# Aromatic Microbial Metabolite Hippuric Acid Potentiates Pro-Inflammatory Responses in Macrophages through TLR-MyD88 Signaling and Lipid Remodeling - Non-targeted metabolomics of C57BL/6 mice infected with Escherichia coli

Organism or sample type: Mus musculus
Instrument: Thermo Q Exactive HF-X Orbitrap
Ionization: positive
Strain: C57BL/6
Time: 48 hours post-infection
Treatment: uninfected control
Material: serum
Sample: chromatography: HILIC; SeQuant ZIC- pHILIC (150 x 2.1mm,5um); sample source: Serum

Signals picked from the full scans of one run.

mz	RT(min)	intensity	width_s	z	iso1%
127.0869	5.60	2.4e5	23	-	-
141.1138	5.62	6.2e6	18	-	-
110.0716	5.62	3.2e5	34	-	-
148.0608	5.62	2.7e5	28	-	-
439.1862	5.62	2.5e5	17	-	-
169.0848	5.62	2.5e5	15	-	-
135.1019	5.64	4.6e6	7	-	-
267.1344	5.64	4.6e5	29	-	-
199.0911	5.64	4.1e5	26	-	-
105.0702	5.64	2.9e5	9	-	-
127.1120	5.64	2.4e5	20	-	-
229.1017	5.66	7.3e5	19	-	-
184.0643	5.66	4.8e5	19	-	-
85.0763	5.66	2.7e5	45	-	-
89.0600	5.68	9.3e5	59	-	-
330.1704	5.68	2.8e5	17	-	-
137.0461	5.68	2.3e5	16	-	-
496.3405	5.69	4.0e6	3	-	-
520.3406	5.69	3.9e6	6	-	-
524.3721	5.69	1.3e6	10	-	-
163.1333	5.69	7.9e5	45	-	-
113.0478	5.69	4.4e5	11	-	-
155.1070	5.71	4.9e5	54	-	-
212.0900	5.71	3.9e5	17	-	-
168.0693	5.71	2.5e5	39	-	-
455.1892	5.73	8.8e5	12	1	26
338.3421	5.73	6.2e5	20	-	-
95.0606	5.73	3.8e5	34	-	-
219.0979	5.73	2.3e5	34	-	-
114.0917	5.75	6.3e6	30	-	-
168.1234	5.75	6.2e6	64	-	-
130.0866	5.75	4.3e6	23	1	8
85.0286	5.75	2.1e6	8	-	-
212.1027	5.75	3.5e5	10	-	-
111.0443	5.77	2.9e5	11	-	-
121.0287	5.77	2.4e5	11	-	-
76.0759	5.79	4.5e6	18	-	-
306.1817	5.79	2.9e5	10	-	-
60.0447	5.79	2.7e5	27	-	-
261.1214	5.79	2.6e5	9	-	-
342.2028	5.81	3.9e5	34	-	-
147.0807	5.81	2.8e5	11	-	-
161.0965	5.81	2.5e5	36	-	-
212.0593	5.81	2.3e5	12	-	-
179.0052	5.83	7.0e5	21	-	-
133.0862	5.85	5.8e5	51	-	-
136.1053	5.85	3.4e5	21	-	-
155.0454	5.85	3.3e5	9	-	-
102.0550	5.85	2.9e5	14	-	-
262.1653	5.86	2.3e6	21	1	18
189.0874	5.86	2.3e6	46	1	10
220.1183	5.86	8.8e5	15	-	-
326.3786	5.86	5.5e5	50	-	-
154.0727	5.86	4.6e5	7	-	-
120.0658	5.86	3.6e5	14	-	-
148.0972	5.86	3.5e5	21	-	-
244.1119	5.86	2.7e5	12	-	-
204.1175	5.88	2.8e6	8	-	-
118.4604	5.88	8.3e5	7	-	-
276.1963	5.88	6.9e5	45	-	-
174.1129	5.88	6.1e5	24	-	-
206.0453	5.88	4.2e5	26	-	-
101.0600	5.88	3.3e5	28	-	-
173.1370	5.88	3.2e5	7	-	-
64.0160	5.88	3.2e5	14	-	-
193.0953	5.88	2.7e5	34	-	-
203.2776	5.88	2.6e5	6	-	-
212.1496	5.90	1.4e6	55	-	-
114.0553	5.90	5.2e5	23	-	-
142.1172	5.90	4.8e5	47	-	-
256.1660	5.90	3.5e5	12	-	-
101.0712	5.90	3.1e5	30	-	-
87.0555	5.90	2.9e5	10	-	-
258.1089	5.92	6.9e5	15	-	-
169.1267	5.92	5.6e5	20	-	-
74.0602	5.92	3.8e5	35	-	-
118.1160	5.92	3.2e5	8	-	-
126.0665	5.94	8.3e5	21	-	-
143.1070	5.96	5.2e5	24	-	-
126.0552	5.96	3.8e5	23	-	-
118.0793	5.98	3.6e6	10	-	-
118.0704	5.98	7.9e5	11	-	-
115.0758	5.98	4.4e5	11	-	-
152.0710	5.98	3.9e5	17	-	-
118.0967	6.00	5.0e6	14	-	-
118.0755	6.00	3.8e6	6	-	-
118.0815	6.00	3.3e6	10	-	-
58.0653	6.00	2.6e6	16	-	-
118.0787	6.00	2.4e6	10	-	-
204.0984	6.00	1.2e6	17	-	-
118.1021	6.00	9.8e5	8	-	-
250.0515	6.00	4.5e5	10	-	-
204.1292	6.01	6.0e6	18	-	-
204.1142	6.01	1.7e6	10	-	-
193.1552	6.01	1.2e6	10	-	-
204.1402	6.01	1.2e6	18	-	-
202.2117	6.03	1.9e6	16	-	-
321.2025	6.03	1.5e6	11	-	-
204.1116	6.03	1.3e6	14	-	-
204.1485	6.03	1.2e6	23	-	-
204.1341	6.03	1.1e6	18	-	-
204.1379	6.03	9.3e5	11	-	-
288.1922	6.03	5.4e5	16	-	-
59.0725	6.03	4.9e5	16	-	-
145.0499	6.05	2.7e6	17	-	-
205.1212	6.05	2.7e6	19	-	-
59.0732	6.05	9.4e5	11	-	-
58.0646	6.05	9.3e5	18	-	-
51.2810	6.05	8.2e5	17	-	-
300.2022	6.05	8.1e5	23	-	-
84.0446	6.05	5.2e5	37	-	-
117.7144	6.07	1.2e6	10	-	-
118.4606	6.07	1.1e6	19	-	-
59.0731	6.07	7.8e5	27	-	-
132.1142	6.07	6.9e5	16	-	-
102.0916	6.07	5.6e5	17	-	-
204.9743	6.07	4.7e5	27	-	-
193.0952	6.07	3.2e5	34	-	-
129.1050	6.09	1.1e6	11	-	-
51.2813	6.09	6.1e5	21	-	-
203.2782	6.09	5.3e5	12	-	-
58.0654	6.11	2.5e6	10	-	-
210.0799	6.11	5.1e5	39	-	-
204.1062	6.13	1.1e6	17	-	-
204.1442	6.13	5.7e5	14	-	-
132.0993	6.15	1.7e6	16	-	-
250.0514	6.15	5.7e5	58	-	-
206.0453	6.15	4.0e5	15	-	-
92.1105	6.16	5.9e6	16	-	-
132.1055	6.16	2.4e6	6	-	-
370.2342	6.16	1.4e6	28	-	-
173.1289	6.16	9.7e5	33	-	-
204.1413	6.16	7.2e5	16	-	-
162.0554	6.16	5.3e5	20	-	-
174.1130	6.16	4.2e5	26	-	-
167.1071	6.16	3.4e5	16	-	-
332.1860	6.16	3.0e5	47	-	-
163.1332	6.18	9.3e5	115	-	-
313.1762	6.18	5.4e5	36	-	-
180.1598	6.18	4.3e5	43	-	-
263.1969	6.18	4.2e5	7	-	-
114.0554	6.20	5.8e5	15	-	-
186.1130	6.20	4.9e5	18	-	-
420.3197	6.20	3.9e5	6	-	-
383.2181	6.20	3.7e5	36	-	-
267.1723	6.20	3.4e5	29	-	-
60.0448	6.20	3.0e5	8	-	-
130.0867	6.22	6.1e6	9	1	7
162.0765	6.22	1.3e6	16	-	-
208.0610	6.22	7.3e5	27	-	-
111.0556	6.22	5.3e5	50	-	-
329.0057	6.22	4.7e5	15	-	-
365.2077	6.22	3.2e5	16	-	-
85.0763	6.22	2.3e5	11	-	-
107.0494	6.24	3.0e5	33	-	-
212.0896	6.26	1.2e6	16	-	-
172.0972	6.26	5.1e5	34	-	-
236.1132	6.26	3.7e5	49	-	-
286.1055	6.26	3.2e5	9	-	-
202.1192	6.28	5.3e6	10	1	10
83.0606	6.28	1.1e6	15	-	-
115.0869	6.28	6.0e5	68	-	-
142.0866	6.28	3.6e5	27	-	-
101.0712	6.28	2.6e5	50	-	-
130.0867	6.30	6.1e6	8	-	-
147.0768	6.30	2.0e6	34	-	-
144.9825	6.30	1.0e6	23	-	-
173.0813	6.30	9.1e5	73	-	-
339.1556	6.30	4.6e5	12	-	-
97.0651	6.30	2.8e5	28	-	-
169.1227	6.30	2.5e5	63	-	-
114.0917	6.32	6.3e6	16	1	7
190.1078	6.32	5.5e6	74	-	-
195.0883	6.32	1.3e6	51	-	-
137.0461	6.32	1.2e6	17	-	-
226.1078	6.32	3.9e5	72	-	-
342.2028	6.32	3.8e5	44	-	-
151.1121	6.32	2.7e5	62	-	-
173.1653	6.32	2.4e5	33	-	-
129.0662	6.33	1.5e6	26	-	-
103.0869	6.33	2.4e5	15	-	-
217.1075	6.35	3.2e6	219	1	12
520.3407	6.35	1.5e6	5	-	-
496.3405	6.35	1.5e6	5	-	-
304.2487	6.35	6.6e5	140	-	-
524.3721	6.35	6.6e5	6	-	-
146.9807	6.35	5.3e5	37	-	-
147.0557	6.35	4.6e5	36	-	-
132.1073	6.35	4.6e5	19	-	-
212.1049	6.35	4.1e5	7	-	-
131.1070	6.35	2.6e5	20	-	-
350.2073	6.37	4.0e5	16	-	-
263.1970	6.37	3.0e5	14	-	-
344.1938	6.37	2.5e5	16	-	-
127.0753	6.37	2.5e5	16	-	-
150.0587	6.39	4.5e6	5	-	-
213.0952	6.39	1.1e6	44	-	-
142.1172	6.39	4.7e5	58	-	-
125.0713	6.39	2.6e5	70	-	-
377.2514	6.39	2.6e5	19	-	-
